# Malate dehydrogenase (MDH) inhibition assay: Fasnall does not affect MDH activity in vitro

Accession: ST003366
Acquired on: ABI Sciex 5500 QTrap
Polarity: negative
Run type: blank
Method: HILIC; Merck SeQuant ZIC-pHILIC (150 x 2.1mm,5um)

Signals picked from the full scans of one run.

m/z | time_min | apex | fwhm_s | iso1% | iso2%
102.056 | 6.13 | 7.4e3 | 8 | - | -
88.040 | 6.21 | 5.6e3 | 4 | - | -
128.035 | 6.22 | 5.1e2 | 10 | - | -
78.960 | 6.33 | 3.7e2 | 6 | - | -
88.040 | 6.36 | 5.3e3 | 6 | - | -
88.040 | 6.39 | 5.1e3 | 4 | - | -
128.035 | 6.39 | 5.1e2 | 4 | - | -
120.012 | 6.40 | 2.2e4 | 7 | - | -
88.040 | 6.46 | 6.5e3 | 6 | - | -
79.957 | 6.46 | 1.2e3 | 4 | - | -
88.040 | 6.56 | 4.8e3 | 5 | - | -
71.014 | 6.69 | 4.2e3 | 8 | - | -
88.040 | 6.74 | 5.9e3 | 10 | - | -
99.009 | 6.76 | 5.8e3 | 53 | - | -
120.012 | 6.81 | 3.9e4 | 5 | - | -
74.007 | 6.81 | 1.0e3 | 10 | - | -
120.012 | 6.90 | 3.5e4 | 4 | - | -
88.040 | 7.00 | 5.1e3 | 7 | - | -
74.007 | 7.03 | 1.0e3 | 9 | - | -
79.957 | 7.03 | 8.0e2 | 7 | - | -
88.040 | 7.06 | 5.6e3 | 5 | - | -
102.056 | 7.08 | 7.0e3 | 6 | - | -
73.033 | 7.15 | 1.2e4 | 120 | - | -
88.040 | 7.18 | 5.3e3 | 10 | - | -
88.040 | 7.38 | 6.3e3 | 73 | - | -
79.957 | 7.39 | 8.0e2 | 9 | - | -
87.009 | 7.50 | 1.8e3 | 71 | - | -
74.007 | 7.63 | 6.0e2 | 19 | - | -
115.004 | 7.67 | 1.5e4 | 52 | - | -
71.014 | 7.79 | 5.4e3 | 63 | - | -
71.014 | 7.86 | 5.4e3 | 65 | - | -
120.012 | 7.87 | 1.2e3 | 10 | - | -
71.014 | 7.97 | 5.4e3 | 65 | - | -
408.011 | 8.02 | 1.3e2 | 21 | - | -
71.014 | 8.08 | 5.4e3 | 65 | - | -
408.011 | 8.87 | 1.3e2 | 7 | - | -
408.011 | 9.40 | 1.3e2 | 7 | - | -
173.009 | 10.70 | 1.7e3 | 100 | - | -
111.009 | 11.17 | 1.0e4 | 89 | - | -
131.083 | 12.94 | 6.3e3 | 24 | - | -
156.078 | 12.95 | 4.9e2 | 21 | - | -
